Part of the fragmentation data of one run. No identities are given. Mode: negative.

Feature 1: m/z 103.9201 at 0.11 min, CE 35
103.920 (100) | 89.203 (42) | 85.591 (46) | 74.344 (42) | 58.122 (37) | 55.761 (39)

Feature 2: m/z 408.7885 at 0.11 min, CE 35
312.841 (98) | 296.845 (58) | 227.130 (50) | 224.861 (70) | 197.995 (52) | 185.206 (59) | 168.133 (50) | 150.012 (59) | 150.006 (91) | 149.999 (100) | 146.938 (68) | 66.062 (49)

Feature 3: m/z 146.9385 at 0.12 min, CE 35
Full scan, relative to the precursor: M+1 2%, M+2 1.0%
61.988 (100)

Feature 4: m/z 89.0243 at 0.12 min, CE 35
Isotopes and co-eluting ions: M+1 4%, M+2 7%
89.024 (100) | 81.401 (17) | 72.906 (16) | 67.567 (17) | 54.352 (16) | 53.766 (19)

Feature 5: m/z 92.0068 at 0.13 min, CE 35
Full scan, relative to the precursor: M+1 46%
76.396 (77) | 75.888 (100) | 69.405 (80) | 61.533 (76) | 58.419 (88)

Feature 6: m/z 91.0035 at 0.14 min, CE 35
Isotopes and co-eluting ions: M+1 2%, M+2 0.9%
85.438 (76) | 73.807 (78) | 65.255 (100) | 59.412 (78) | 58.988 (70) | 56.343 (80)

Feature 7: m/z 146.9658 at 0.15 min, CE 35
61.988 (100)

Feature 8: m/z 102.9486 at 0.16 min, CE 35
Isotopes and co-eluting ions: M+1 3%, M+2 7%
84.391 (88) | 75.983 (89) | 71.297 (91) | 65.026 (99) | 63.386 (87) | 63.330 (100) | 58.099 (88) | 56.722 (82)

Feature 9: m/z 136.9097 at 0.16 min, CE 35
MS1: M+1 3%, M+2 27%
100.934 (76) | 94.030 (70) | 93.034 (100) | 73.910 (57) | 67.057 (58) | 56.914 (65)

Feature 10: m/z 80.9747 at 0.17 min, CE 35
66.327 (100) | 52.246 (93)

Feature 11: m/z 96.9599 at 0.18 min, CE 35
96.960 (100) | 87.071 (6) | 79.957 (64) | 78.959 (52)

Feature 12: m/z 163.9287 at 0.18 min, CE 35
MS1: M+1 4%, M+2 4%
157.999 (80) | 135.032 (91) | 115.967 (85) | 82.117 (83) | 61.988 (100)

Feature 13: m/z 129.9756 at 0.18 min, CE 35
61.988 (100)

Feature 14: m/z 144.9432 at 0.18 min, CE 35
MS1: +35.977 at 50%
136.658 (89) | 92.982 (88) | 85.198 (77) | 71.550 (77) | 59.502 (100) | 54.423 (94)

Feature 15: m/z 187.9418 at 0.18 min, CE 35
159.878 (23) | 141.868 (100) | 141.062 (3) | 130.165 (3) | 61.988 (47)

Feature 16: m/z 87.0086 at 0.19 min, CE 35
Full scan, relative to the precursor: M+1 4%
84.337 (77) | 84.000 (79) | 81.046 (77) | 73.268 (80) | 68.946 (80) | 57.586 (81) | 51.313 (100)

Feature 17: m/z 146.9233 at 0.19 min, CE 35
61.988 (100)

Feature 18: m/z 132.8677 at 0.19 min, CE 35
132.867 (100) | 95.168 (25) | 85.152 (27) | 84.758 (24) | 80.837 (28) | 66.062 (28) | 55.404 (31) | 52.378 (29) | 51.477 (23)

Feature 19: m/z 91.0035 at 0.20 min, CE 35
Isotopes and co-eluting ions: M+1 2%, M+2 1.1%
65.329 (100)

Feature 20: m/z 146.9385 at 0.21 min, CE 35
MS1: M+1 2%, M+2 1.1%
61.988 (100)

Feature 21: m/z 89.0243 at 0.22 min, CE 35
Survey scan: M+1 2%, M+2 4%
89.024 (100) | 80.830 (18) | 72.068 (19) | 69.437 (18) | 67.431 (17) | 55.604 (18) | 51.320 (19)

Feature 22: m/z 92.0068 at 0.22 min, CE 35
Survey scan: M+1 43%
78.874 (89) | 68.887 (100) | 65.094 (88) | 56.011 (91)

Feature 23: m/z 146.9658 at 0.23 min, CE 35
61.988 (100)

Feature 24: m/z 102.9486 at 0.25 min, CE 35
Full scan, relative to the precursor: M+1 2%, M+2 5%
99.149 (93) | 73.112 (100) | 54.425 (96) | 50.940 (89) | 50.841 (98)

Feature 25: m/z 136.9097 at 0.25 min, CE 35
111.176 (51) | 110.801 (54) | 107.768 (51) | 106.857 (56) | 105.206 (52) | 104.783 (50) | 100.711 (54) | 96.349 (63) | 94.536 (59) | 93.034 (100) | 70.744 (51) | 59.387 (49) | 58.096 (63) | 50.736 (55)

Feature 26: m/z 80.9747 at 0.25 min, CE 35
80.936 (100)

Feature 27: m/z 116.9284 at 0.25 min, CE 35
116.928 (77) | 99.925 (100) | 86.021 (7) | 73.029 (32)

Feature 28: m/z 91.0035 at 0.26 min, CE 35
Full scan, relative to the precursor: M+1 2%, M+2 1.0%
78.385 (100) | 73.631 (77) | 70.751 (93) | 68.604 (81) | 54.351 (85)

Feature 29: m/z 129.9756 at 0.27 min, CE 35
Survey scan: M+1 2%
61.988 (100)

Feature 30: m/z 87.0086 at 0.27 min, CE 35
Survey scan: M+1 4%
87.008 (100) | 67.426 (62) | 63.079 (66)

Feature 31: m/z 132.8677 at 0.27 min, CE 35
132.867 (100) | 121.033 (11) | 113.667 (12) | 94.068 (12)

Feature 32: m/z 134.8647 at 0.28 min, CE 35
134.865 (100) | 89.024 (43) | 51.076 (11)

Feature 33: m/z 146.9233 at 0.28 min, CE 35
61.988 (100)

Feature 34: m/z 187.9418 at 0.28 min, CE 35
159.878 (21) | 141.868 (100) | 61.988 (40)

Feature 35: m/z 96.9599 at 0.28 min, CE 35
96.960 (100) | 86.055 (5) | 80.951 (5) | 79.957 (60) | 78.959 (76)

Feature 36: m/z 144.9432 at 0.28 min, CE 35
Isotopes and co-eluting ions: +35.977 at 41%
123.115 (81) | 101.061 (73) | 99.052 (100) | 97.027 (69) | 59.014 (73) | 50.007 (67)

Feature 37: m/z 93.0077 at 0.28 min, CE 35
83.718 (80) | 82.882 (100) | 82.048 (93) | 58.453 (87) | 57.156 (93) | 56.786 (87) | 50.840 (78) | 50.769 (78)

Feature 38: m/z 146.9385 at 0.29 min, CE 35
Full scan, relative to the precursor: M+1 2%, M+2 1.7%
61.988 (100)

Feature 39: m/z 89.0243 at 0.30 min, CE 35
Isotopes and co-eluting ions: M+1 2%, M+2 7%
89.024 (100) | 79.206 (15) | 78.792 (16) | 72.486 (15) | 69.288 (14) | 63.745 (15) | 59.013 (17) | 53.485 (16)

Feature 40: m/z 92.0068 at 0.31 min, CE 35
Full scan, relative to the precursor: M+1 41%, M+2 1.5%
86.676 (95) | 86.673 (92) | 59.718 (94) | 52.734 (85) | 51.411 (100)

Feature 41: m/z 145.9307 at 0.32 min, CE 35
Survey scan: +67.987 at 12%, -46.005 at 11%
143.123 (46) | 61.988 (100) | 61.958 (46) | 55.004 (39)

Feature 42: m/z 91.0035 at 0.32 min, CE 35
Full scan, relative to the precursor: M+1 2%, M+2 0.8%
86.908 (100) | 84.739 (97) | 63.622 (98) | 62.086 (98) | 57.469 (100) | 53.921 (96)

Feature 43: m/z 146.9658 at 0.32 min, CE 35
61.988 (100)

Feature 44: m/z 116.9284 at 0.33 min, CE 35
116.928 (84) | 99.925 (100) | 73.029 (11) | 63.027 (3)

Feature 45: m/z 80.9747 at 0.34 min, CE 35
72.585 (100) | 67.930 (100)

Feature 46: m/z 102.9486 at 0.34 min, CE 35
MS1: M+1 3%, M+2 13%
96.837 (100) | 75.142 (75) | 70.820 (88) | 62.138 (88) | 55.072 (83) | 50.894 (79)

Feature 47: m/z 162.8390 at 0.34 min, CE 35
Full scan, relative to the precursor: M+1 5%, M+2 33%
162.839 (74) | 158.168 (38) | 85.943 (34) | 61.988 (100) | 58.047 (40)

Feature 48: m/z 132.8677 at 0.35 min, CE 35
132.867 (100) | 84.870 (8) | 73.025 (10) | 70.983 (9) | 60.014 (8) | 52.981 (9)

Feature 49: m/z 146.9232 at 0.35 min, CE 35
61.988 (100)

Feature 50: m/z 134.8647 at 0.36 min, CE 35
134.865 (100) | 107.036 (14) | 89.024 (32) | 78.911 (8)

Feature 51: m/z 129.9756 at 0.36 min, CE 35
61.988 (100)

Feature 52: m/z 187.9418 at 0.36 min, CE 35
159.878 (23) | 141.868 (100) | 125.969 (3) | 124.882 (3) | 102.948 (3) | 61.988 (38) | 55.891 (3)

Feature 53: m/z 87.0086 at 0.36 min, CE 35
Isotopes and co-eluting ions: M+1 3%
87.008 (100) | 68.452 (62) | 62.324 (70) | 61.874 (59) | 61.032 (73) | 57.560 (65) | 56.431 (59) | 55.849 (57) | 52.734 (53) | 52.418 (54)

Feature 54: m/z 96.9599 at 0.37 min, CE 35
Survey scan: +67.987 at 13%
96.960 (100) | 81.949 (5) | 79.957 (61) | 78.959 (63)

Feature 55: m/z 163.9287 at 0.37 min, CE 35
150.005 (79) | 149.998 (64) | 136.048 (47) | 61.988 (100) | 55.922 (53)

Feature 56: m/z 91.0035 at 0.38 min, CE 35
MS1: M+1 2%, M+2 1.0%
85.445 (100) | 78.455 (87) | 59.875 (88) | 58.079 (87)

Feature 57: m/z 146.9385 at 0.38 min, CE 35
61.988 (100)

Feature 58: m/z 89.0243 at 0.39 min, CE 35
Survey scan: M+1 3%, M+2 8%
89.024 (100) | 77.758 (16) | 75.661 (15) | 75.547 (16) | 57.799 (15) | 55.062 (15)

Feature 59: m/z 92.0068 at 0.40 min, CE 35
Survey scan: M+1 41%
85.396 (100) | 67.620 (85) | 63.332 (97) | 51.327 (93)

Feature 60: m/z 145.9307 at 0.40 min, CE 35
126.080 (44) | 115.073 (48) | 88.029 (41) | 83.926 (52) | 61.988 (100) | 52.032 (40)

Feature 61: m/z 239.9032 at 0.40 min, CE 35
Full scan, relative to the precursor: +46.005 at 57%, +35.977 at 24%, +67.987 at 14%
221.941 (51) | 153.890 (63) | 150.007 (100) | 150.000 (76) | 61.988 (56)

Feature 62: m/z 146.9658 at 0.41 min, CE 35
61.988 (100)

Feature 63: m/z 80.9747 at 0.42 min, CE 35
79.282 (100) | 59.353 (75)

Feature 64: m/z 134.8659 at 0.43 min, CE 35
134.865 (100) | 96.911 (11) | 89.024 (29) | 81.086 (13) | 74.006 (13) | 51.054 (11)

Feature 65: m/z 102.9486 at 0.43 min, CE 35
95.026 (98) | 88.882 (96) | 76.366 (100) | 55.345 (99)

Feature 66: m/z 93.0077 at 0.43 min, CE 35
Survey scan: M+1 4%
81.490 (100) | 59.271 (80)

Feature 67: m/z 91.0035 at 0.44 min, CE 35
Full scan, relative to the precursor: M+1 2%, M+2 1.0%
84.329 (85) | 79.658 (82) | 72.993 (100) | 66.486 (86) | 65.843 (77) | 57.388 (100) | 57.372 (79) | 56.174 (75) | 52.625 (82) | 50.187 (85)

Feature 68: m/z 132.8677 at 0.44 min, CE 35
132.867 (100) | 92.614 (11) | 90.826 (10) | 87.875 (12) | 83.736 (10) | 58.797 (11) | 57.723 (11) | 56.709 (10) | 55.249 (10)

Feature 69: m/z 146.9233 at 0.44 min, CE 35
61.988 (100)

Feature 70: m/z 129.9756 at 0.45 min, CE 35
61.988 (100)

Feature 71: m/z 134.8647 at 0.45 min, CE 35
134.865 (100) | 126.919 (12) | 89.024 (42)

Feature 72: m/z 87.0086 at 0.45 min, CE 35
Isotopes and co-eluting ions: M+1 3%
68.803 (90) | 67.097 (100) | 61.771 (91) | 52.760 (96)

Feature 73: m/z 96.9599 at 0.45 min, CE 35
96.960 (100) | 89.561 (4) | 79.957 (49) | 78.959 (63) | 72.632 (4) | 72.630 (4) | 71.498 (4) | 65.854 (4) | 65.820 (4)

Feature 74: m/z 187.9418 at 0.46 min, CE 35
159.878 (24) | 141.868 (100) | 125.872 (7) | 77.073 (6) | 61.988 (52)

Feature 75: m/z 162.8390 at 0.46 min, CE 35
162.838 (89) | 143.488 (53) | 136.418 (52) | 94.114 (46) | 92.431 (47) | 91.575 (48) | 79.713 (51) | 75.266 (45) | 72.287 (48) | 67.560 (61) | 65.517 (48) | 61.988 (100) | 54.825 (47) | 53.656 (47)

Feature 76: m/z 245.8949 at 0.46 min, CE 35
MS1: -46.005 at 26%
199.901 (14) | 99.005 (10) | 92.105 (7) | 79.057 (7) | 61.988 (100) | 51.963 (8)

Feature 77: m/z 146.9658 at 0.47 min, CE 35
61.988 (100)

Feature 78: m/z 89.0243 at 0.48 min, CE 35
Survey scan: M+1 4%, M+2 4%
89.024 (100) | 78.994 (15) | 78.182 (15) | 64.347 (15) | 55.670 (16) | 52.796 (15)

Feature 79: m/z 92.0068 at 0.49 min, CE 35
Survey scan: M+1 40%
85.005 (80) | 75.455 (86) | 74.543 (75) | 72.001 (87) | 70.789 (88) | 69.440 (100) | 60.629 (87) | 52.466 (75)

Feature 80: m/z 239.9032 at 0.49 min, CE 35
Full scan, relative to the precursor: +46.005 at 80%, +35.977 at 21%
150.249 (95) | 123.921 (85) | 123.628 (100) | 108.899 (97) | 103.701 (98) | 88.693 (86) | 71.594 (87) | 66.266 (90) | 64.575 (85)

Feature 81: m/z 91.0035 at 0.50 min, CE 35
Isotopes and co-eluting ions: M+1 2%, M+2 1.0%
84.642 (86) | 74.755 (97) | 74.224 (99) | 62.131 (100)

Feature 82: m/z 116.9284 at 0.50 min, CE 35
116.928 (73) | 99.925 (100) | 73.029 (5)

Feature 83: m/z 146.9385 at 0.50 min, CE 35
61.988 (100)

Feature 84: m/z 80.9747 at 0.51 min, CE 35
54.022 (92) | 51.281 (100)

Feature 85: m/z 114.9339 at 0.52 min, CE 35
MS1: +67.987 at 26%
114.933 (47) | 97.931 (100) | 94.065 (15) | 53.973 (16)

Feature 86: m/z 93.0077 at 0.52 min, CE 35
84.424 (96) | 83.684 (92) | 54.439 (100) | 54.228 (93)

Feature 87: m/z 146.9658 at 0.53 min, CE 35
61.988 (100)

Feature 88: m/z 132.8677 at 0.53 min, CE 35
132.867 (100) | 115.920 (71) | 100.933 (29) | 50.979 (26)

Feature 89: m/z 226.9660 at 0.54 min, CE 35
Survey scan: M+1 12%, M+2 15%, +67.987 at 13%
158.978 (43) | 137.899 (4) | 130.983 (100) | 114.988 (6) | 102.988 (49) | 93.909 (6) | 86.993 (13) | 70.998 (5)

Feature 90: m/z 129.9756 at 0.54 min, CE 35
122.614 (3) | 88.734 (3) | 80.139 (3) | 71.190 (3) | 63.406 (4) | 61.988 (100)

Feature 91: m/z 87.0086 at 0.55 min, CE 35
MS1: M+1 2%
80.055 (99) | 77.105 (97) | 70.144 (89) | 69.502 (81) | 69.394 (100) | 69.037 (84) | 66.813 (88) | 63.327 (84) | 58.517 (88) | 55.681 (90)

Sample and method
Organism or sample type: Vibrio cholerae
Mass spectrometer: Thermo Fusion Orbitrap
Material: bacterial cells
Method: rp neg
Strain: N16961 background
This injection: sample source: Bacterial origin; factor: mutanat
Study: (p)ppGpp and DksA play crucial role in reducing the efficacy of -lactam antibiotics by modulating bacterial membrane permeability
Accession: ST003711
